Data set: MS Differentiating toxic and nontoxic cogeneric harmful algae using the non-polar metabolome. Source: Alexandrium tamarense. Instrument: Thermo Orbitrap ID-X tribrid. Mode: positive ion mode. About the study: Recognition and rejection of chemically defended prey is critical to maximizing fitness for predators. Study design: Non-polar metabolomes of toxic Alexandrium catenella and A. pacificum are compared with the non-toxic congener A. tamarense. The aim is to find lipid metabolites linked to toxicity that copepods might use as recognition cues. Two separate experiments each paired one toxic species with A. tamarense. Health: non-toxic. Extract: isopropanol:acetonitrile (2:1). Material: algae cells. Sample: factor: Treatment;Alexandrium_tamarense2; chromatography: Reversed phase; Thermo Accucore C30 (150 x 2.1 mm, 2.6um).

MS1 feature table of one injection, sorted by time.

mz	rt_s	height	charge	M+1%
564.429	220	3.8e6	1	35
592.461	220	3.1e6	1	40
569.385	220	1.1e6	1	31
1291.909	220	1.1e6	1	79
768.578	220	9.2e5	1	57
726.531	220	7.7e5	1	72
786.625	221	1.8e6	1	53
634.508	221	8.9e5	1	40
673.423	221	6.9e5	1	28
478.389	221	8.9e5	-	-
692.525	221	7.9e5	1	47
616.494	221	7.0e5	1	45
411.431	221	6.4e5	1	32
721.502	221	6.2e5	-	-
641.456	221	6.1e5	1	58
956.631	222	1.4e6	1	62
1315.909	222	9.4e5	1	120
940.687	222	2.6e6	1	60
659.467	222	1.7e6	1	36
692.567	222	1.4e6	1	41
669.449	222	9.7e5	1	32
914.620	222	9.6e5	1	60
371.316	222	9.0e5	1	27
865.638	222	8.5e5	1	55
858.645	223	2.8e6	1	54
391.284	223	1.7e6	1	32
703.505	223	1.6e6	1	45
1339.909	223	1.6e6	1	100
697.423	223	1.2e6	1	53
679.491	223	1.1e6	1	41
436.342	223	1.1e6	1	33
788.604	223	6.0e5	1	33
818.578	223	5.9e5	1	67
592.494	223	5.9e5	1	29
798.588	223	4.3e6	1	47
924.692	223	2.8e6	1	68
812.544	223	1.7e6	1	39
760.201	223	6.7e5	1	44
1149.654	224	1.5e6	1	70
695.486	224	1.3e6	1	54
766.547	225	1.3e6	1	52
821.588	225	1.1e6	-	-
771.502	225	6.7e5	1	53
719.565	225	5.8e5	-	-
717.526	226	2.0e6	1	45
1049.623	226	6.1e5	1	60
797.518	226	5.8e5	1	44
1044.668	226	3.3e6	1	52
838.619	226	9.6e5	1	55
922.677	226	8.9e5	1	65
1243.909	227	2.3e6	1	81
792.563	227	1.4e6	1	52
593.457	227	1.3e6	1	44
937.586	227	1.1e6	1	66
636.520	227	1.1e6	1	40
649.423	227	7.2e5	-	-
627.460	227	6.4e5	-	-
907.558	227	5.8e5	1	52
611.467	227	3.6e6	1	46
712.572	227	1.1e6	1	50
640.493	227	8.4e5	-	-
834.564	227	8.0e5	1	81
842.650	227	7.9e5	1	36
1075.638	227	7.0e5	-	-
335.258	227	6.4e5	-	-
1433.045	228	1.6e6	1	107
881.610	228	1.4e6	1	75
622.504	228	5.8e5	-	-
576.462	228	3.5e6	1	40
687.534	228	8.5e5	-	-
173.448	230	2.8e6	-	-
1609.185	230	1.9e6	1	126
808.099	230	9.9e5	-	-
200.276	230	7.3e5	-	-
738.528	231	3.1e6	1	52
794.202	231	1.9e6	-	-
1622.182	231	1.8e6	1	98
807.084	231	1.7e6	-	-
795.191	231	7.8e5	-	-
1500.169	231	1.8e6	1	94
173.449	232	2.2e6	-	-
764.544	232	2.1e6	-	-
1481.069	232	1.9e6	1	98
1851.226	232	8.4e5	-	-
744.599	233	1.8e6	1	49
602.478	233	1.4e6	-	-
698.499	234	5.3e6	1	42
661.483	234	4.2e6	1	54
1485.068	234	1.3e6	-	-
929.639	234	9.4e5	-	-
940.687	234	7.9e5	-	-
768.578	234	1.7e6	1	63
333.242	234	1.5e6	-	-
726.530	234	1.5e6	1	56
928.636	234	9.9e5	-	-
782.593	234	7.5e5	-	-
690.509	235	3.9e6	1	55
1343.940	235	1.5e6	1	101
769.565	235	1.5e6	1	29
573.488	235	1.2e6	-	-
